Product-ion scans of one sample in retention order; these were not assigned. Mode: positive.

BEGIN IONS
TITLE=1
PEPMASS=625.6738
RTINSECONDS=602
236.1340 10
282.1748 12
299.1445 13
321.1633 11
349.0927 100
350.0571 21
393.1237 11
419.1391 84
420.1221 20
424.1580 13
461.1544 10
468.1577 11
469.1398 79
470.1883 11
480.2975 33
481.4194 20
482.1852 10
484.2225 10
498.3667 45
554.2653 12
555.1733 21
568.1996 16
581.2357 10
588.2312 11
590.3506 10
591.1764 12
593.2231 16
594.1965 20
602.0660 11
604.9831 9
606.0389 15
606.3361 25
607.3555 56
607.9500 9
608.3666 29
609.1874 17
END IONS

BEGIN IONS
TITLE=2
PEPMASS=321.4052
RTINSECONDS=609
111.0624 7
122.0530 5
123.1292 5
124.0311 9
135.0841 12
136.1159 7
137.0631 7
157.1365 5
162.9415 7
167.1365 10
175.2009 14
179.0978 100
180.0219 13
187.0684 11
189.0716 6
201.2436 7
210.9922 8
217.1466 5
219.0409 11
223.1746 8
235.0213 5
247.1355 11
248.2849 7
261.2995 10
265.1511 48
266.8344 6
275.2251 7
283.3348 6
289.1681 10
291.3343 7
293.1471 12
299.8347 9
302.8349 10
303.2803 45
304.2230 10
307.1779 8
END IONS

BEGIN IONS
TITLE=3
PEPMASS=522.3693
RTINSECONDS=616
184.0511 100
185.0538 4
433.2847 4
504.3109 89
505.2782 22
END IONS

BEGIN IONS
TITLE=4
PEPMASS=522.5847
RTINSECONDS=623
184.0299 94
185.0368 7
363.1235 3
391.2413 9
445.3002 5
471.2446 4
478.1586 3
487.2964 5
503.1890 6
504.3160 100
505.3219 25
506.2579 6
END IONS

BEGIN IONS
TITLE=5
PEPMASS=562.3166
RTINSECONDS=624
220.9280 4
253.1736 4
296.1376 5
307.1314 4
347.1209 5
363.2573 6
375.1078 5
403.1608 7
405.1896 5
420.2167 4
427.0720 4
465.2424 4
481.1948 9
482.2524 4
483.3340 7
484.2794 4
491.3263 5
498.2435 6
499.3043 9
500.2940 4
508.2084 11
509.1827 40
510.1913 16
514.1801 6
517.1676 4
522.1467 4
525.1383 4
526.2292 47
527.1403 44
528.1205 5
542.2678 4
543.0234 5
543.2628 10
544.2614 83
545.1740 100
546.2057 28
END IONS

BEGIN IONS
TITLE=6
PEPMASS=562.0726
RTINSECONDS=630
225.1621 4
239.1402 3
241.1783 3
281.2177 22
282.2570 5
295.2328 6
323.2162 8
345.0964 3
390.1725 3
391.2395 5
408.1332 5
409.3025 7
422.2089 4
426.1687 3
427.3670 4
436.1299 3
437.1885 4
452.1682 13
453.2411 3
454.1839 3
481.2181 4
490.2136 4
504.1960 5
509.1792 9
514.2202 7
515.1917 4
524.1860 11
525.2156 9
526.2202 14
527.1869 8
530.2604 6
542.2325 100
543.2063 35
544.2280 31
545.1927 16
546.1765 3
END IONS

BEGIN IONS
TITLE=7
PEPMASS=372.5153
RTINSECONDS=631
116.1166 80
265.2241 10
282.2834 41
283.2458 53
284.2614 10
300.2596 100
301.2643 27
301.9483 3
310.2388 6
335.2406 6
353.3696 4
354.3179 38
354.9962 3
355.3798 4
356.0379 4
END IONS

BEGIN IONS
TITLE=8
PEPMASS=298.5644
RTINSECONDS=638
178.0529 33
179.9904 28
198.9282 100
214.9281 87
237.1454 12
239.0514 12
253.1465 38
270.2095 48
278.2051 9
279.1234 32
END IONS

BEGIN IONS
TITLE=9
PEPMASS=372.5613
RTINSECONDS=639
116.0934 23
117.0698 6
123.1520 5
211.1109 6
223.0741 3
268.1263 4
282.2665 15
283.2580 12
284.2621 3
287.0812 5
300.2675 50
310.2756 4
317.2974 4
353.3202 11
353.6553 5
354.2858 100
355.3185 14
END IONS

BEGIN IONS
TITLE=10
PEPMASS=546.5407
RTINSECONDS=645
171.0722 7
195.1829 4
229.1920 4
237.1620 6
255.1393 37
256.1195 7
279.0847 3
282.1185 5
295.2240 7
321.1150 4
343.1786 4
348.1155 4
359.2091 4
361.2159 11
378.2389 5
379.2499 6
380.0744 5
386.1646 5
388.0241 4
426.2093 4
436.2713 4
465.2782 3
467.2545 6
468.2766 4
483.2169 16
492.2394 15
493.2161 11
499.1882 11
500.2641 5
510.2467 21
511.2163 42
512.1683 12
528.2998 12
529.2241 100
530.2078 44
531.1471 6
END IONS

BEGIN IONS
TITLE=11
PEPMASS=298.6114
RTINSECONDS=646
131.1150 15
145.0847 12
165.0836 31
183.1127 93
186.2402 20
187.1465 40
192.1781 92
199.0842 33
211.1148 18
243.1775 25
244.1457 21
261.2094 69
263.1452 7
279.1791 100
280.0208 27
280.2791 96
END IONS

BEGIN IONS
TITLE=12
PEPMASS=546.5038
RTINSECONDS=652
253.0954 6
255.1533 74
256.1074 12
293.0594 4
295.1640 13
321.1515 8
322.2401 5
339.2612 11
340.1124 5
349.1439 5
356.1568 14
361.2588 6
404.2134 15
416.2614 5
422.2411 13
423.1864 6
465.2976 5
467.2588 7
482.2264 4
483.2495 19
485.2448 5
492.2572 5
493.1249 7
498.2842 6
499.2472 39
500.2384 11
501.2475 23
502.2544 9
510.2565 34
511.2700 36
512.2726 10
527.2963 11
528.2753 62
529.2314 100
530.2727 38
531.2872 5
END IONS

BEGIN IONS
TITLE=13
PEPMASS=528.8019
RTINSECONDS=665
188.1092 3
229.2031 7
255.1520 6
335.2488 17
336.1845 6
361.2275 6
363.0815 3
444.2268 3
482.3035 9
483.2578 7
484.2819 3
485.2564 4
492.2128 5
510.2660 78
511.2362 100
512.2319 32
END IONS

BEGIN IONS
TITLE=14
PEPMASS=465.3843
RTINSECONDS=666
198.8727 14
208.1021 15
274.9593 13
283.0761 25
283.9280 13
297.1881 16
306.1063 12
311.0039 23
328.2294 27
330.0956 13
332.3666 13
335.2033 15
336.2691 13
337.0682 19
338.0529 35
339.0559 14
355.0145 100
366.3548 14
379.1449 15
384.2466 49
385.2524 57
405.9241 18
422.3080 33
423.1847 22
429.2720 13
431.1163 16
434.1432 20
436.1560 18
445.1472 18
446.4083 54
447.1807 58
448.2657 54
449.2789 88
457.1583 13
463.1830 20
463.6790 24
END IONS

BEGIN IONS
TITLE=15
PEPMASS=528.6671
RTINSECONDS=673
272.1127 4
509.3811 3
510.3726 100
511.3595 33
512.2903 14
END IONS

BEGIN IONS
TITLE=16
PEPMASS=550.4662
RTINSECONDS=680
184.0441 13
195.1145 3
196.9594 4
223.1396 8
235.0840 5
236.0253 42
237.1318 5
281.0965 5
294.0815 6
304.1817 4
334.1398 4
343.1819 11
375.2079 5
393.1859 19
395.2289 3
396.1902 4
425.2055 6
450.3163 4
464.1476 4
465.2492 6
467.2708 4
491.2889 6
503.2247 5
510.0129 5
513.2433 9
514.1357 7
515.3262 5
522.2988 5
530.2984 4
531.2997 19
532.3224 30
533.2168 100
534.2599 32
539.8268 4
540.8349 4
546.7407 4
END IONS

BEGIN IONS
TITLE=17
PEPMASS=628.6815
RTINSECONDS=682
273.1562 14
316.1787 5
328.2550 6
331.0896 7
361.0548 6
377.2580 6
457.1829 4
458.3327 9
471.2579 6
483.5458 7
516.2849 12
528.2761 6
557.4565 5
566.2057 6
568.2281 8
569.5536 6
572.4626 30
581.1244 9
582.3538 4
583.2041 8
584.1595 7
585.1074 7
591.1101 4
591.6975 5
592.2640 5
593.1154 6
593.3474 8
595.2754 5
598.3221 7
600.3338 6
605.1469 5
609.4111 38
610.4177 100
611.0773 23
611.4409 56
612.3292 18
END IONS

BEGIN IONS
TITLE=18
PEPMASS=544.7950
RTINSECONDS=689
203.0752 5
243.0559 4
255.1271 11
281.1909 5
309.1566 4
311.1188 4
323.1775 8
335.1642 5
339.0839 4
377.0962 5
377.3176 4
378.1945 6
420.2176 5
422.2145 8
438.2436 4
442.2586 16
443.1917 6
460.2127 7
478.1906 16
481.2243 7
483.2491 15
498.2567 7
500.1919 11
501.2643 5
508.2093 8
509.2574 16
510.2172 19
511.1468 4
516.3132 6
525.0591 8
525.2332 6
525.4160 4
526.2419 100
527.2556 49
528.2067 32
529.2241 9
END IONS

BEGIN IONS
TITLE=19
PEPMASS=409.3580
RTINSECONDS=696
171.0668 11
177.1300 6
183.0914 6
195.0823 13
199.1705 7
211.1811 11
213.1040 40
214.0998 8
223.1351 8
224.1225 6
225.1415 9
227.1025 14
241.1086 9
242.9846 8
249.1161 11
251.1500 30
263.1722 22
265.1033 21
266.1047 9
267.1181 100
268.0826 22
291.1935 10
293.1658 10
295.1929 16
303.2217 11
307.1531 16
309.1925 77
321.2027 48
322.1566 7
333.1899 12
334.1343 10
335.1346 11
373.2832 6
386.7272 6
391.2370 42
392.2935 14
END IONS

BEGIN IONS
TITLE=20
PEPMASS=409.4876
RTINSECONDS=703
197.0938 7
199.1403 11
211.1189 14
213.0794 17
215.1212 6
227.1186 9
245.1835 9
249.2099 7
265.1378 10
267.1481 39
268.1408 34
269.2057 15
281.1410 6
283.1375 11
285.1443 14
293.1366 7
295.1647 7
299.1494 7
303.1569 9
309.2021 13
311.1888 11
321.1999 21
325.1773 15
334.1294 9
335.1322 23
339.1742 20
340.1880 8
349.1932 6
351.2706 14
352.1887 6
353.1923 11
363.2690 7
378.1745 8
381.2552 17
391.2811 100
392.2868 17
END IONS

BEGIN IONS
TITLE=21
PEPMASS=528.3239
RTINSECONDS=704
176.0985 8
227.1509 6
229.2299 4
295.2232 11
307.2114 4
317.2919 5
321.2702 4
323.1960 18
325.1880 5
327.1656 9
333.2519 4
335.1862 18
362.2018 4
379.2195 20
380.2394 6
394.2345 12
401.1925 10
402.1766 5
404.2583 7
420.2513 12
434.1963 5
444.0872 4
458.2219 10
482.2832 43
483.2944 27
484.2709 8
485.3334 4
492.2956 7
493.2472 5
500.2638 79
501.2171 22
508.2221 7
509.3050 16
510.2444 100
511.2509 45
512.3383 7
END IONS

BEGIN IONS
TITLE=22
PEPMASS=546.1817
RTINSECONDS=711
229.1760 3
281.1766 7
295.2160 3
323.1724 8
363.1360 3
364.1716 3
375.2038 6
376.1718 3
420.2748 7
438.2235 5
442.2621 5
443.1960 4
483.2484 3
510.2125 19
511.2188 12
526.2307 20
527.2141 17
528.2495 100
529.2222 35
END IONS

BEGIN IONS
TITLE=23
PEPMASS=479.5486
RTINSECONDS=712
203.9904 3
253.0853 4
255.1463 35
256.0276 7
257.1624 3
287.0530 4
297.1984 4
314.1400 10
326.1360 5
328.1585 4
339.1156 5
341.1468 3
349.1187 3
353.1773 28
354.1513 10
355.1855 50
367.0841 4
371.1785 100
372.1239 25
382.1080 5
385.1470 5
426.2677 3
432.0095 7
432.2167 6
436.3869 7
442.1652 8
443.1764 9
449.2488 7
451.2726 7
460.0783 17
460.2740 4
461.0937 5
461.3895 14
462.4343 8
463.3496 11
477.0844 3
END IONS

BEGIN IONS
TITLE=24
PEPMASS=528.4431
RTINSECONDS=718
225.1754 5
241.1207 6
258.1393 5
269.1562 4
281.2440 8
297.2410 7
311.2039 5
323.2024 14
352.1416 6
354.1584 4
387.1619 4
404.2280 4
420.2402 20
421.1663 6
422.2299 20
423.2571 6
455.1833 4
458.2856 5
459.2462 6
460.2209 60
461.1689 19
462.2639 5
467.2310 7
472.1359 10
483.2832 24
484.2230 8
494.1486 5
495.2367 24
496.1843 8
500.2272 18
502.2437 4
509.2021 7
510.2458 100
511.2072 70
512.2639 31
513.3416 6
END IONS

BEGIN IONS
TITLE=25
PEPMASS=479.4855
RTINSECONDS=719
183.0077 3
228.9599 4
240.1679 4
255.0763 8
310.9652 3
349.2280 4
351.1069 7
352.2234 4
353.1950 100
354.1844 19
355.1660 22
363.0788 5
371.1707 33
372.1656 13
395.2623 3
410.1912 4
417.2723 10
418.3560 4
432.2094 4
435.2914 6
437.4270 6
442.1815 4
443.2206 4
448.2480 5
450.2208 5
450.4919 4
451.3508 4
460.2833 16
461.1885 18
461.3792 4
462.2831 10
463.3117 12
470.3132 3
474.7325 3
END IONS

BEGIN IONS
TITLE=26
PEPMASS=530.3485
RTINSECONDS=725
227.1428 3
233.9774 4
255.0912 4
281.2140 13
295.2192 19
296.1621 5
297.2139 4
305.1830 22
306.1024 5
314.1285 8
315.1185 5
323.2025 36
324.3015 9
406.2081 5
407.2154 6
422.2394 4
443.1411 4
445.2725 8
448.0999 3
448.2837 6
459.3085 6
460.2890 6
462.2236 100
463.1898 34
467.3279 4
468.1865 4
470.3035 4
487.4288 4
494.2958 9
495.2250 9
496.2322 4
511.3464 5
512.2482 76
513.2520 44
514.2007 14
END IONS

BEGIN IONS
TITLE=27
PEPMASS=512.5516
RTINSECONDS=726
171.0512 13
185.1422 8
188.1170 15
199.1557 13
211.1382 10
225.1071 16
229.1504 11
230.2719 7
253.0885 8
263.0707 14
273.2727 10
281.2079 17
284.1229 11
291.2734 10
295.1346 18
296.1098 16
297.1007 19
298.0686 9
305.1757 11
306.1846 18
307.1785 7
322.1600 10
323.2018 100
324.2363 21
333.2247 8
335.1755 20
336.1514 12
377.1095 9
378.1887 11
404.1571 22
406.2321 26
417.0852 8
418.2097 7
429.2626 24
494.2876 32
495.2409 16
END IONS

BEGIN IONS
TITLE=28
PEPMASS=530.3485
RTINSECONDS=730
239.1704 4
255.2112 11
257.1689 4
281.2485 11
282.1833 4
295.2143 11
296.3159 5
297.2648 4
305.1780 13
314.1953 9
323.2903 28
324.2639 13
377.2644 7
406.2541 5
407.2732 5
422.2247 17
423.2615 5
443.2040 4
448.1895 6
458.2631 5
460.2498 11
462.2294 100
463.2480 29
467.1868 5
469.2717 4
470.3600 4
485.2250 4
493.2321 4
494.2732 5
495.2343 20
496.2610 6
510.2402 12
511.2340 44
512.2661 84
513.2402 56
514.2132 12
END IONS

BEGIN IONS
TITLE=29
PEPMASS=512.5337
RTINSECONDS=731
171.1178 18
173.0431 11
185.0470 12
215.1523 17
229.1745 42
241.1551 13
254.0334 13
255.1361 32
258.1328 14
295.2475 51
297.1846 25
305.2330 37
306.1860 22
309.1682 14
311.1685 11
323.2506 97
324.1761 16
335.1552 28
353.1974 22
371.1754 55
372.1545 16
377.2779 50
378.2835 26
379.2732 19
380.3621 12
381.2886 100
404.1918 28
406.1826 41
429.2266 27
467.3342 21
479.2373 22
484.3120 26
493.2501 46
494.2943 55
495.2113 48
496.2358 35
END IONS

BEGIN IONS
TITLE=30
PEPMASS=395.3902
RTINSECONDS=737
185.1541 7
187.2090 8
195.1779 6
201.2401 6
204.1157 6
207.0531 6
209.2336 5
211.0635 10
213.1119 10
229.1663 5
243.0844 5
251.1186 20
253.1431 11
264.1467 5
265.1088 5
267.0913 17
269.2339 47
277.1469 12
283.0766 6
284.1159 5
285.2403 7
293.0779 9
294.1784 5
295.2448 7
297.3033 7
299.2442 10
303.1469 9
307.2454 29
310.1148 5
311.1990 33
326.2998 8
337.3986 8
353.1628 5
354.3531 9
377.2727 100
393.7718 5
END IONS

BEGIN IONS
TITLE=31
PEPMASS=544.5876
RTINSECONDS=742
175.0861 7
267.1394 5
281.1414 10
291.0526 5
293.1357 5
295.2618 12
319.1630 6
323.2476 7
337.2049 5
345.2111 7
347.2347 4
375.2710 13
376.0950 5
392.1118 7
393.2095 7
396.3056 6
420.2358 29
421.1875 11
436.1850 7
438.1717 14
439.1942 4
465.2253 6
474.1885 10
476.1090 6
481.2576 10
482.2965 7
483.2672 7
492.2568 5
498.2621 18
499.2991 6
508.2517 24
509.2097 29
516.2418 13
526.2262 100
527.2128 36
528.2015 15
END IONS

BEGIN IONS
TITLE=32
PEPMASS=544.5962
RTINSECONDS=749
175.1462 5
239.1186 5
253.1592 5
267.1505 5
281.1953 11
283.2368 5
294.1296 7
305.2395 5
321.1211 5
375.1961 7
378.2830 5
392.1273 8
393.1156 4
394.2441 6
396.1016 6
403.1753 5
418.2861 5
420.1859 19
421.1800 4
436.1797 9
438.1500 6
439.2219 6
454.2741 6
470.2155 4
474.2414 5
476.1732 10
481.2015 4
498.2605 5
508.2772 16
509.2269 17
510.2509 5
516.3044 8
525.4263 11
526.2162 100
527.2338 41
528.2242 18
END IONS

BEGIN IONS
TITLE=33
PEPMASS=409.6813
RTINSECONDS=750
123.0761 9
171.0601 9
173.1171 10
191.0682 11
199.0818 12
211.1879 58
212.1392 12
215.1094 17
223.1121 21
225.1409 12
227.1651 19
235.0516 9
237.1270 13
241.0986 22
251.1216 24
265.0986 13
266.1343 11
267.1578 42
269.1447 100
270.0790 15
281.2178 11
283.0903 13
285.1049 84
297.1870 15
303.1841 11
311.0944 15
321.1346 11
323.2124 13
334.0572 9
339.1346 16
351.2413 33
352.2058 11
353.2361 9
381.2309 9
391.2392 84
393.2401 24
END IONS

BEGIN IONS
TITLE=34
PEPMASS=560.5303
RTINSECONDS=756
179.0793 9
253.1035 5
255.1150 9
281.1666 11
295.1913 14
296.2244 6
305.1747 8
306.1459 4
323.2250 64
324.2264 12
344.1234 8
345.1433 6
420.2484 4
426.2371 3
446.1961 4
452.2167 4
465.2235 4
467.2646 3
478.2263 16
479.2381 4
483.2645 3
491.2657 3
492.2249 100
493.2018 34
498.2466 7
510.2418 19
511.2301 12
512.1775 5
514.2575 4
524.2713 6
528.2001 17
529.2507 5
542.2546 24
543.2360 12
544.3040 6
END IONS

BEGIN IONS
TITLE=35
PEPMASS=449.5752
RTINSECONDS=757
147.0840 7
161.1156 15
182.1472 8
209.2095 7
239.0528 9
286.8043 14
290.1781 6
293.1591 7
299.2410 15
312.3071 17
321.0940 8
325.2055 7
335.1578 9
337.1705 11
338.0840 8
364.9904 6
368.2214 7
374.6783 7
379.1886 7
387.1148 24
391.2435 9
393.1469 7
403.2885 8
406.1704 7
410.9346 6
411.3571 13
413.1143 11
419.0994 8
428.6830 10
429.3839 15
430.2687 12
431.2756 100
432.2204 43
432.4569 12
433.1815 12
439.2260 8
END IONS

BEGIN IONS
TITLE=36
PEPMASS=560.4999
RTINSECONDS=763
179.1142 12
189.1133 8
237.1004 8
239.1090 9
255.1520 17
269.1472 7
281.0721 11
283.2331 6
295.2106 12
305.2183 7
323.1848 71
324.1880 27
344.1192 11
391.3190 7
409.2638 9
419.2212 19
427.2338 11
446.2098 6
452.1316 6
465.1687 7
478.1843 26
492.1910 100
493.1933 41
498.2763 11
500.1898 6
510.2602 19
511.2750 16
514.2545 9
524.1776 7
528.2602 24
529.2482 8
540.3958 19
541.3882 28
542.2499 44
543.2842 37
544.2284 13
END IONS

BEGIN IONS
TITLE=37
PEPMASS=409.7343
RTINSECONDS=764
145.1041 14
161.1161 34
169.0973 26
171.0783 25
173.0933 16
179.1759 13
187.1132 23
197.1299 13
201.0757 23
211.1610 38
213.0833 16
225.1013 13
227.0871 14
229.1236 97
230.1422 25
231.1805 16
239.1559 12
249.2076 13
265.1024 17
267.1598 42
268.2243 15
269.1216 17
283.0842 39
285.1742 42
307.1811 12
321.1889 23
327.1976 12
333.2068 13
339.2119 65
351.2343 31
352.2289 12
373.1508 14
381.2924 33
391.2810 100
392.3185 38
393.2072 28
END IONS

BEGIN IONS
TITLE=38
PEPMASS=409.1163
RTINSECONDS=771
195.1245 10
201.1091 16
209.1365 12
213.1411 11
223.1520 10
225.1312 13
227.1559 23
229.1609 17
243.0943 75
244.1664 11
249.1298 13
257.1396 44
265.1346 17
267.1418 50
269.1689 10
281.1263 37
282.1350 16
283.1745 56
284.1582 100
285.1644 71
295.2001 22
307.1877 13
309.2255 10
312.2539 24
323.1582 12
337.1718 24
339.2173 14
349.1716 10
351.2466 26
352.2094 15
361.2619 10
365.2840 14
389.2675 31
390.3049 16
391.2729 46
392.2542 10
END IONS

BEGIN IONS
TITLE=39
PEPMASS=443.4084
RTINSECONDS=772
159.0155 6
187.0703 7
201.1118 6
205.0449 14
215.1120 6
227.1363 6
261.1264 11
265.1414 7
273.1568 8
283.1601 20
285.1903 8
295.1759 6
299.1331 7
301.2010 9
303.1906 11
315.1572 11
317.0981 8
323.1643 6
325.1597 6
337.1643 6
353.2532 36
354.2680 7
368.3359 6
395.2288 11
396.2719 9
397.2630 22
398.2812 12
407.2885 26
408.2541 12
409.3145 36
410.2277 14
415.2437 8
423.2851 22
424.4013 21
425.2695 100
426.2799 33
END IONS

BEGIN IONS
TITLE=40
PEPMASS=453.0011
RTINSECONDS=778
295.1332 8
309.1524 26
312.3712 100
313.3633 24
325.1003 13
410.2265 4
411.2060 19
413.2391 10
431.9951 4
433.1694 8
434.0554 4
435.2360 3
END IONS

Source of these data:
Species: Fungi
Instrument: amaZon X
Preparation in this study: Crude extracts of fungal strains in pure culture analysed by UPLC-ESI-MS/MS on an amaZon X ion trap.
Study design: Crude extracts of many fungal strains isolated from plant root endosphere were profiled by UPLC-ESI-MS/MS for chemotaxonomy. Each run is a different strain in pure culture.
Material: crude extract of pure fungal culture
Method: UPLC-ESI-MS/MS, amaZon X
Setting: root endosphere isolate
Title: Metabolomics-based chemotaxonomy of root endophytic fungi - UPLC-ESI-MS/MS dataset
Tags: Endophytes, Fungi
